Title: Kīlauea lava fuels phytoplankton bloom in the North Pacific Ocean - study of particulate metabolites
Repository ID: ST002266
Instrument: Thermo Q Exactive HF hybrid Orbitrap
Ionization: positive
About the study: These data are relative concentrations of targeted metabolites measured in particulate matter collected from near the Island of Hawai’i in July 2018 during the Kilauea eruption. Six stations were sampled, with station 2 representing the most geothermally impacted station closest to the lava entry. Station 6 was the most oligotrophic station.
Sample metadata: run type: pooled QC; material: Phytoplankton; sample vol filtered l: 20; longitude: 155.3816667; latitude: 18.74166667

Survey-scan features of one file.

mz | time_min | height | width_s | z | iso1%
112.520 | 9.22 | 3.8e4 | 4 | - | -
341.196 | 9.23 | 4.7e4 | 2 | - | -
102.092 | 9.24 | 7.5e4 | 2 | - | -
288.253 | 9.24 | 6.0e4 | 3 | - | -
295.190 | 9.24 | 6.0e4 | 3 | - | -
102.026 | 9.24 | 4.5e4 | 8 | - | -
414.285 | 9.24 | 3.9e4 | 2 | - | -
94.546 | 9.24 | 1.3e5 | 4 | - | -
99.014 | 9.24 | 5.9e4 | 6 | - | -
304.690 | 9.24 | 3.6e4 | 21 | - | -
290.269 | 9.25 | 7.0e5 | 4 | 1 | 17
321.242 | 9.25 | 3.9e4 | 2 | - | -
90.009 | 9.26 | 4.7e4 | 6 | - | -
131.035 | 9.26 | 5.8e4 | 4 | - | -
102.092 | 9.27 | 7.2e4 | 2 | - | -
169.009 | 9.27 | 6.2e4 | 6 | - | -
150.996 | 9.27 | 6.2e4 | 128 | - | -
95.050 | 9.28 | 1.5e5 | 2 | - | -
98.985 | 9.28 | 7.5e4 | 11 | - | -
115.076 | 9.29 | 3.4e4 | 36 | - | -
244.264 | 9.30 | 8.0e4 | 4 | - | -
102.092 | 9.30 | 7.0e4 | 4 | - | -
133.033 | 9.30 | 3.6e4 | 4 | - | -
432.238 | 9.30 | 3.4e4 | 3 | - | -
140.011 | 9.31 | 3.8e4 | 13 | - | -
415.212 | 9.31 | 1.1e5 | 3 | 1 | 25
131.035 | 9.31 | 6.6e4 | 6 | - | -
209.037 | 9.31 | 5.1e4 | 142 | - | -
95.050 | 9.32 | 1.4e5 | 3 | - | -
222.573 | 9.33 | 7.0e4 | 12 | - | -
157.086 | 9.33 | 3.3e4 | 31 | - | -
574.326 | 9.33 | 7.2e4 | 2 | - | -
111.538 | 9.34 | 4.7e4 | 9 | - | -
126.005 | 9.34 | 7.8e4 | 77 | - | -
94.546 | 9.35 | 1.5e5 | 9 | - | -
132.035 | 9.35 | 1.0e5 | 10 | - | -
170.469 | 9.35 | 5.6e4 | 4 | - | -
133.033 | 9.35 | 3.6e4 | 6 | - | -
146.020 | 9.35 | 3.5e4 | 4 | - | -
321.242 | 9.36 | 6.0e4 | 4 | - | -
169.009 | 9.36 | 5.8e4 | 3 | - | -
200.237 | 9.36 | 4.2e4 | 4 | - | -
272.258 | 9.37 | 7.3e5 | 4 | 1 | 17
254.248 | 9.37 | 7.9e4 | 4 | - | -
200.991 | 9.37 | 5.9e4 | 30 | - | -
90.009 | 9.37 | 5.6e4 | 4 | - | -
209.043 | 9.38 | 2.9e5 | 464 | - | -
181.978 | 9.38 | 3.6e4 | 3 | - | -
288.290 | 9.39 | 4.0e4 | 5 | - | -
111.538 | 9.39 | 5.0e4 | 3 | - | -
94.546 | 9.40 | 1.2e5 | 5 | - | -
243.196 | 9.40 | 3.8e4 | 3 | - | -
225.015 | 9.41 | 3.8e4 | 62 | - | -
99.014 | 9.42 | 7.5e4 | 10 | - | -
90.008 | 9.42 | 5.2e4 | 4 | - | -
171.959 | 9.43 | 3.5e4 | 35 | - | -
114.017 | 9.43 | 3.4e4 | 5 | - | -
95.050 | 9.44 | 1.5e5 | 4 | - | -
347.215 | 9.44 | 3.8e4 | 3 | - | -
143.562 | 9.44 | 3.4e4 | 9 | - | -
110.030 | 9.44 | 3.4e4 | 7 | - | -
368.035 | 9.45 | 4.1e4 | 3 | - | -
110.011 | 9.45 | 3.7e4 | 16 | - | -
107.049 | 9.45 | 3.7e4 | 24 | - | -
288.253 | 9.45 | 9.5e4 | 3 | - | -
222.575 | 9.45 | 5.7e4 | 6 | - | -
287.981 | 9.45 | 3.8e4 | 4 | - | -
94.546 | 9.46 | 1.3e5 | 5 | - | -
337.857 | 9.46 | 6.3e4 | 71 | - | -
327.008 | 9.46 | 5.1e4 | 3 | - | -
135.044 | 9.46 | 3.6e4 | 39 | - | -
131.035 | 9.47 | 6.3e4 | 2 | - | -
304.690 | 9.47 | 3.8e4 | 16 | - | -
169.009 | 9.48 | 7.6e4 | 5 | - | -
217.979 | 9.48 | 4.7e4 | 15 | - | -
104.031 | 9.49 | 6.0e5 | 521 | - | -
170.469 | 9.49 | 3.5e4 | 6 | - | -
140.015 | 9.49 | 9.4e4 | 291 | - | -
244.263 | 9.49 | 3.4e4 | 3 | - | -
94.546 | 9.50 | 1.4e5 | 4 | - | -
98.014 | 9.50 | 4.6e4 | 22 | - | -
288.290 | 9.51 | 1.1e5 | 3 | - | -
133.530 | 9.51 | 6.4e4 | 18 | - | -
321.242 | 9.51 | 4.7e4 | 3 | - | -
99.014 | 9.51 | 9.2e4 | 6 | - | -
131.035 | 9.51 | 6.6e4 | 2 | - | -
239.128 | 9.52 | 4.3e4 | 4 | - | -
90.009 | 9.53 | 7.3e4 | 8 | - | -
91.505 | 9.53 | 4.2e4 | 6 | - | -
158.986 | 9.53 | 2.8e5 | 115 | - | -
184.986 | 9.53 | 1.3e5 | 10 | - | -
207.018 | 9.53 | 8.7e4 | 13 | - | -
131.035 | 9.53 | 6.5e4 | 2 | - | -
192.022 | 9.53 | 6.0e4 | 5 | - | -
112.520 | 9.53 | 5.6e4 | 13 | - | -
344.809 | 9.53 | 3.8e4 | 83 | - | -
163.991 | 9.53 | 3.8e4 | 31 | - | -
318.887 | 9.53 | 3.7e4 | 3 | - | -
222.016 | 9.53 | 3.4e4 | 27 | - | -
152.995 | 9.54 | 7.6e5 | 219 | 1 | 5
112.018 | 9.54 | 7.2e5 | 56 | - | -
139.988 | 9.54 | 5.0e5 | 214 | - | -
138.995 | 9.54 | 4.7e5 | 146 | - | -
132.531 | 9.54 | 3.9e5 | 82 | - | -
167.999 | 9.54 | 3.8e5 | 241 | - | -
155.991 | 9.54 | 2.8e5 | 188 | - | -
153.993 | 9.54 | 2.6e5 | 137 | - | -
165.983 | 9.54 | 2.0e5 | 185 | - | -
141.984 | 9.54 | 1.6e5 | 24 | - | -
325.880 | 9.54 | 1.4e5 | 343 | - | -
194.022 | 9.54 | 1.3e5 | 103 | - | -
113.017 | 9.54 | 9.9e4 | 12 | - | -
254.986 | 9.54 | 8.8e4 | 11 | - | -
140.951 | 9.54 | 6.8e4 | 51 | - | -
146.020 | 9.54 | 4.5e4 | 3 | - | -
124.956 | 9.54 | 4.3e4 | 14 | - | -
200.013 | 9.54 | 4.0e4 | 13 | - | -
160.984 | 9.54 | 3.7e4 | 33 | - | -
203.931 | 9.54 | 3.6e4 | 10 | - | -
113.518 | 9.54 | 3.6e4 | 25 | - | -
157.006 | 9.54 | 3.4e4 | 19 | - | -
130.533 | 9.55 | 6.5e5 | 114 | - | -
224.012 | 9.55 | 4.9e5 | 130 | - | -
110.521 | 9.55 | 4.4e5 | 143 | - | -
94.546 | 9.55 | 1.2e5 | 3 | - | -
183.010 | 9.55 | 1.1e5 | 65 | - | -
226.012 | 9.55 | 8.6e4 | 13 | - | -
117.028 | 9.55 | 8.6e4 | 16 | - | -
212.986 | 9.55 | 7.8e4 | 10 | - | -
90.507 | 9.55 | 7.4e4 | 21 | - | -
222.573 | 9.55 | 7.2e4 | 7 | - | -
129.536 | 9.55 | 4.3e4 | 21 | - | -
97.969 | 9.55 | 4.1e4 | 7 | - | -
187.962 | 9.55 | 3.6e4 | 12 | - | -
184.986 | 9.55 | 1.3e5 | 24 | - | -
211.988 | 9.55 | 1.1e5 | 110 | - | -
180.022 | 9.55 | 1.1e5 | 75 | - | -
155.987 | 9.55 | 8.9e4 | 186 | - | -
226.991 | 9.55 | 7.8e4 | 14 | - | -
264.965 | 9.55 | 3.8e4 | 45 | - | -
287.981 | 9.55 | 3.8e4 | 7 | - | -
133.033 | 9.55 | 3.4e4 | 7 | - | -
217.980 | 9.55 | 3.4e4 | 5 | - | -
188.563 | 9.56 | 1.9e5 | 19 | - | -
282.857 | 9.56 | 4.3e4 | 73 | - | -
209.077 | 9.56 | 7.7e4 | 21 | - | -
131.035 | 9.56 | 7.2e4 | 3 | - | -
372.063 | 9.56 | 3.5e4 | 29 | - | -
181.014 | 9.57 | 2.6e5 | 79 | - | -
198.017 | 9.57 | 9.8e4 | 68 | - | -
102.092 | 9.57 | 8.4e4 | 8 | - | -
153.011 | 9.57 | 8.0e4 | 222 | - | -
211.169 | 9.57 | 5.2e4 | 6 | - | -
168.999 | 9.57 | 5.0e4 | 86 | - | -
173.960 | 9.57 | 4.9e4 | 49 | - | -
149.988 | 9.57 | 4.3e4 | 39 | - | -
211.004 | 9.57 | 3.9e4 | 76 | - | -
216.983 | 9.57 | 3.9e4 | 4 | - | -
199.988 | 9.57 | 8.8e5 | 35 | - | -
123.041 | 9.57 | 7.1e5 | 63 | - | -
109.522 | 9.57 | 6.0e5 | 35 | - | -
195.994 | 9.57 | 2.3e5 | 575 | - | -
111.522 | 9.57 | 1.7e5 | 27 | - | -
303.884 | 9.57 | 1.6e5 | 1 | - | -
166.991 | 9.57 | 1.2e5 | 137 | - | -
170.469 | 9.57 | 6.9e4 | 3 | - | -
102.042 | 9.57 | 6.4e4 | 34 | - | -
494.812 | 9.57 | 6.4e4 | 2 | - | -
110.030 | 9.57 | 5.4e4 | 6 | - | -
535.839 | 9.57 | 5.2e4 | 3 | - | -
197.017 | 9.57 | 5.1e4 | 42 | - | -
190.983 | 9.57 | 5.1e4 | 2 | - | -
231.970 | 9.57 | 4.8e4 | 8 | - | -
181.041 | 9.57 | 4.0e4 | 37 | - | -
333.912 | 9.57 | 3.4e4 | 12 | - | -
95.050 | 9.58 | 1.7e5 | 5 | - | -
169.009 | 9.58 | 6.5e4 | 3 | - | -
237.020 | 9.58 | 5.2e4 | 141 | - | -
169.998 | 9.58 | 3.7e4 | 2 | - | -
188.563 | 9.59 | 1.8e5 | 7 | - | -
297.242 | 9.59 | 4.1e4 | 5 | - | -
437.194 | 9.59 | 8.6e4 | 3 | 1 | 33
135.080 | 9.59 | 6.9e4 | 4 | - | -
268.109 | 9.59 | 3.5e4 | 3 | - | -
460.270 | 9.60 | 6.0e5 | 3 | 1 | 32
94.546 | 9.60 | 1.5e5 | 5 | - | -
107.086 | 9.60 | 3.8e4 | 6 | - | -
119.086 | 9.60 | 1.5e5 | 3 | - | -
281.138 | 9.60 | 6.8e4 | 3 | - | -
169.009 | 9.60 | 5.7e4 | 2 | - | -
131.035 | 9.60 | 5.5e4 | 1 | - | -
476.265 | 9.60 | 3.7e4 | 2 | - | -
90.009 | 9.61 | 5.5e4 | 3 | - | -
198.185 | 9.62 | 3.6e4 | 15 | - | -
258.279 | 9.63 | 1.3e5 | 4 | - | -
372.063 | 9.63 | 3.5e4 | 32 | - | -
95.050 | 9.64 | 1.6e5 | 7 | - | -
288.290 | 9.64 | 1.8e5 | 3 | 1 | 19
222.575 | 9.64 | 5.8e4 | 3 | - | -
328.142 | 9.64 | 4.0e4 | 4 | - | -
251.164 | 9.64 | 3.7e4 | 2 | - | -
94.546 | 9.65 | 1.6e5 | 7 | - | -
146.519 | 9.65 | 4.2e4 | 107 | - | -
335.860 | 9.66 | 4.8e4 | 74 | - | -
90.009 | 9.67 | 4.7e4 | 3 | - | -
123.547 | 9.67 | 3.8e4 | 31 | - | -
102.092 | 9.68 | 8.9e4 | 9 | - | -
112.520 | 9.68 | 5.1e4 | 8 | - | -
188.563 | 9.69 | 1.8e5 | 2 | - | -
90.009 | 9.69 | 5.3e4 | 3 | - | -
293.211 | 9.69 | 7.8e4 | 4 | - | -
169.009 | 9.69 | 6.7e4 | 5 | - | -
94.546 | 9.70 | 1.5e5 | 5 | - | -
233.190 | 9.70 | 5.3e4 | 5 | - | -
203.931 | 9.70 | 3.6e4 | 23 | - | -
275.164 | 9.70 | 3.8e4 | 2 | - | -
200.991 | 9.71 | 5.1e4 | 18 | - | -
110.030 | 9.72 | 3.9e4 | 4 | - | -
107.049 | 9.72 | 3.7e4 | 16 | - | -
187.962 | 9.72 | 3.5e4 | 20 | - | -
124.045 | 9.72 | 3.5e4 | 16 | - | -
160.030 | 9.72 | 3.8e4 | 19 | - | -
110.011 | 9.72 | 3.6e4 | 6 | - | -
110.519 | 9.73 | 2.8e5 | 107 | - | -
146.020 | 9.73 | 3.6e4 | 19 | - | -
131.035 | 9.73 | 6.8e4 | 9 | - | -
184.933 | 9.73 | 4.1e4 | 54 | - | -
228.007 | 9.73 | 3.9e4 | 16 | - | -
90.009 | 9.74 | 6.4e4 | 2 | - | -
287.981 | 9.74 | 4.3e4 | 13 | - | -
325.201 | 9.75 | 6.4e4 | 4 | - | -
214.253 | 9.75 | 6.7e4 | 4 | - | -
102.533 | 9.76 | 3.8e5 | 467 | - | -
337.105 | 9.76 | 3.9e4 | 3 | - | -
332.149 | 9.76 | 4.2e4 | 3 | - | -
108.023 | 9.77 | 1.8e5 | 25 | - | -
285.984 | 9.77 | 6.3e4 | 9 | - | -
225.015 | 9.77 | 3.9e4 | 47 | - | -
149.060 | 9.77 | 1.2e5 | 5 | - | -
94.546 | 9.78 | 1.6e5 | 6 | - | -
102.026 | 9.78 | 6.4e4 | 17 | - | -
131.035 | 9.78 | 6.0e4 | 3 | - | -
224.992 | 9.78 | 3.5e4 | 37 | - | -
99.045 | 9.78 | 3.5e4 | 21 | - | -
102.092 | 9.79 | 7.0e4 | 2 | - | -
293.211 | 9.79 | 9.1e4 | 3 | - | -
90.009 | 9.79 | 4.0e4 | 4 | - | -
222.573 | 9.80 | 7.1e4 | 7 | - | -
103.032 | 9.81 | 1.9e5 | 184 | - | -
169.009 | 9.81 | 6.0e4 | 4 | - | -
216.983 | 9.81 | 3.6e4 | 4 | - | -
94.546 | 9.82 | 1.5e5 | 8 | - | -
111.519 | 9.82 | 8.9e4 | 6 | - | -
102.092 | 9.82 | 6.7e4 | 3 | - | -
111.538 | 9.82 | 4.1e4 | 16 | - | -
109.042 | 9.83 | 8.7e4 | 136 | - | -
131.035 | 9.83 | 6.1e4 | 3 | - | -
188.563 | 9.83 | 1.7e5 | 9 | - | -
308.279 | 9.84 | 4.4e4 | 3 | - | -
291.253 | 9.85 | 3.5e4 | 3 | - | -
90.009 | 9.85 | 5.8e4 | 4 | - | -
119.086 | 9.85 | 3.4e4 | 16 | - | -
99.014 | 9.86 | 6.0e4 | 7 | - | -
169.009 | 9.86 | 7.0e4 | 7 | - | -
216.983 | 9.86 | 3.4e4 | 2 | - | -
94.547 | 9.87 | 1.3e5 | 6 | - | -
209.154 | 9.87 | 3.7e4 | 30 | - | -
102.043 | 9.88 | 5.4e4 | 12 | - | -
280.191 | 9.88 | 1.8e5 | 3 | 1 | 21
330.264 | 9.89 | 5.1e4 | 3 | - | -
179.143 | 9.89 | 4.1e4 | 3 | - | -
225.029 | 9.89 | 2.2e5 | 510 | - | -
90.009 | 9.89 | 5.9e4 | 2 | - | -
112.519 | 9.89 | 4.3e4 | 8 | - | -
250.988 | 9.89 | 4.2e4 | 54 | - | -
133.033 | 9.89 | 3.9e4 | 3 | - | -
199.988 | 9.90 | 8.2e5 | 4 | - | -
94.546 | 9.90 | 1.6e5 | 7 | - | -
95.050 | 9.90 | 1.2e5 | 2 | - | -
267.172 | 9.90 | 3.7e4 | 4 | - | -
106.029 | 9.91 | 7.6e4 | 65 | - | -
90.008 | 9.91 | 5.3e4 | 3 | - | -
221.994 | 9.91 | 3.5e4 | 88 | - | -
323.883 | 9.92 | 1.6e5 | 330 | - | -
156.991 | 9.93 | 4.9e5 | 39 | 1 | 5
95.050 | 9.94 | 1.2e5 | 2 | - | -
179.014 | 9.94 | 3.6e4 | 33 | - | -
131.035 | 9.94 | 8.6e4 | 8 | - | -
222.571 | 9.94 | 5.7e4 | 5 | - | -
304.690 | 9.94 | 4.9e4 | 20 | - | -
222.016 | 9.94 | 3.7e4 | 16 | - | -
339.854 | 9.94 | 3.6e4 | 38 | - | -
188.563 | 9.95 | 1.8e5 | 6 | 2 | 13
141.984 | 9.95 | 1.2e5 | 21 | - | -
224.989 | 9.95 | 6.2e4 | 483 | - | -
178.991 | 9.95 | 1.9e5 | 493 | - | -
90.009 | 9.95 | 5.4e4 | 3 | - | -
99.014 | 9.95 | 5.3e4 | 4 | - | -
95.050 | 9.96 | 1.6e5 | 8 | - | -
169.009 | 9.96 | 6.2e4 | 1 | - | -
110.029 | 9.96 | 3.7e4 | 15 | - | -
276.989 | 9.96 | 4.1e4 | 30 | - | -
102.092 | 9.97 | 8.9e4 | 8 | - | -
169.009 | 9.97 | 7.3e4 | 10 | - | -
216.983 | 9.97 | 3.4e4 | 2 | - | -
90.009 | 9.98 | 4.6e4 | 3 | - | -
188.563 | 9.98 | 1.8e5 | 4 | - | -
295.190 | 9.98 | 9.3e4 | 3 | - | -
277.180 | 9.98 | 7.8e4 | 4 | - | -
200.991 | 9.98 | 5.5e4 | 7 | - | -
160.030 | 10.01 | 3.6e4 | 12 | - | -
99.014 | 10.02 | 6.0e4 | 2 | - | -
274.036 | 10.02 | 4.9e4 | 3 | - | -
302.305 | 10.03 | 2.1e5 | 5 | - | -
94.547 | 10.03 | 1.4e5 | 8 | - | -
112.520 | 10.04 | 4.7e4 | 11 | - | -
200.991 | 10.04 | 4.4e4 | 2 | - | -
102.042 | 10.05 | 6.3e4 | 18 | - | -
102.026 | 10.05 | 6.3e4 | 6 | - | -
131.035 | 10.05 | 5.4e4 | 6 | - | -
303.309 | 10.05 | 4.7e4 | 8 | - | -
110.030 | 10.05 | 3.8e4 | 11 | - | -
174.999 | 10.05 | 3.6e4 | 3 | - | -
340.815 | 10.05 | 6.1e4 | 290 | - | -
99.014 | 10.05 | 5.0e4 | 2 | - | -
90.009 | 10.06 | 3.5e4 | 2 | - | -
94.546 | 10.07 | 1.5e5 | 5 | - | -
284.854 | 10.07 | 5.1e4 | 27 | - | -
258.279 | 10.07 | 4.3e4 | 4 | - | -
332.203 | 10.07 | 3.6e4 | 4 | - | -
102.092 | 10.08 | 7.3e4 | 6 | - | -
149.023 | 10.09 | 8.1e5 | 4 | 1 | 10
279.159 | 10.09 | 3.0e5 | 3 | 1 | 21
190.050 | 10.09 | 1.2e5 | 3 | - | -
167.034 | 10.09 | 7.1e4 | 3 | - | -
399.159 | 10.09 | 3.4e4 | 2 | - | -
188.563 | 10.09 | 1.6e5 | 4 | - | -
95.050 | 10.10 | 1.4e5 | 4 | - | -
709.073 | 10.11 | 3.5e4 | 6 | - | -
269.211 | 10.12 | 3.9e5 | 3 | 1 | 18
223.206 | 10.12 | 1.1e5 | 3 | - | -
251.201 | 10.12 | 1.0e5 | 3 | - | -
291.193 | 10.12 | 3.4e4 | 2 | - | -
155.107 | 10.13 | 1.4e5 | 3 | - | -
111.538 | 10.13 | 5.0e4 | 10 | - | -
112.520 | 10.13 | 4.1e4 | 4 | - | -
99.014 | 10.13 | 5.1e4 | 5 | - | -
222.571 | 10.14 | 6.3e4 | 4 | - | -
200.991 | 10.14 | 4.5e4 | 8 | - | -
169.009 | 10.15 | 6.4e4 | 2 | - | -
196.994 | 10.15 | 3.9e4 | 16 | - | -
94.546 | 10.15 | 1.5e5 | 10 | - | -
349.274 | 10.16 | 5.0e4 | 3 | - | -
179.126 | 10.16 | 3.7e4 | 41 | - | -
175.003 | 10.16 | 3.4e4 | 3 | - | -
188.563 | 10.17 | 1.6e5 | 7 | - | -
95.050 | 10.17 | 1.2e5 | 5 | - | -
99.014 | 10.17 | 5.8e4 | 4 | - | -
90.009 | 10.17 | 5.1e4 | 8 | - | -
146.020 | 10.18 | 3.6e4 | 9 | - | -
216.983 | 10.18 | 3.4e4 | 13 | - | -
131.035 | 10.19 | 6.3e4 | 4 | - | -
327.877 | 10.19 | 5.7e4 | 27 | - | -
199.988 | 10.20 | 7.9e5 | 19 | 1 | 5
258.279 | 10.20 | 1.3e5 | 3 | - | -
131.035 | 10.20 | 5.5e4 | 2 | - | -
342.192 | 10.21 | 3.8e4 | 6 | - | -
325.237 | 10.22 | 6.1e5 | 3 | 1 | 21
124.544 | 10.22 | 3.9e5 | 390 | - | -
99.014 | 10.22 | 6.4e4 | 4 | - | -
289.216 | 10.22 | 5.8e4 | 3 | - | -
370.295 | 10.22 | 4.5e4 | 2 | - | -
307.227 | 10.22 | 2.5e5 | 3 | 1 | 19
347.219 | 10.22 | 5.3e4 | 3 | - | -
111.023 | 10.22 | 4.5e4 | 2 | - | -
174.999 | 10.23 | 3.6e4 | 15 | - | -
94.546 | 10.23 | 1.6e5 | 4 | - | -
183.945 | 10.25 | 3.5e4 | 23 | - | -
277.180 | 10.26 | 8.8e5 | 3 | 1 | 19
221.117 | 10.26 | 2.3e5 | 3 | 1 | 16
188.563 | 10.26 | 1.4e5 | 3 | - | -
147.044 | 10.26 | 1.1e5 | 3 | - | -
165.055 | 10.26 | 7.3e4 | 3 | - | -
169.009 | 10.26 | 6.3e4 | 2 | - | -
240.120 | 10.26 | 3.8e4 | 2 | - | -
259.169 | 10.26 | 8.8e4 | 3 | - | -
219.607 | 10.26 | 4.5e4 | 3 | - | -
203.107 | 10.26 | 3.8e4 | 3 | - | -
349.274 | 10.26 | 3.6e4 | 3 | - | -
157.987 | 10.27 | 5.1e4 | 6 | - | -
200.991 | 10.27 | 5.1e4 | 7 | - | -
90.009 | 10.27 | 4.4e4 | 3 | - | -
131.035 | 10.27 | 5.5e4 | 4 | - | -
169.009 | 10.27 | 5.2e4 | 2 | - | -
306.248 | 10.27 | 4.5e4 | 2 | - | -
301.216 | 10.28 | 4.5e4 | 2 | - | -
188.563 | 10.29 | 1.6e5 | 2 | - | -
399.251 | 10.29 | 1.1e5 | 3 | - | -
214.986 | 10.29 | 9.8e4 | 31 | - | -
102.026 | 10.29 | 5.9e4 | 21 | - | -
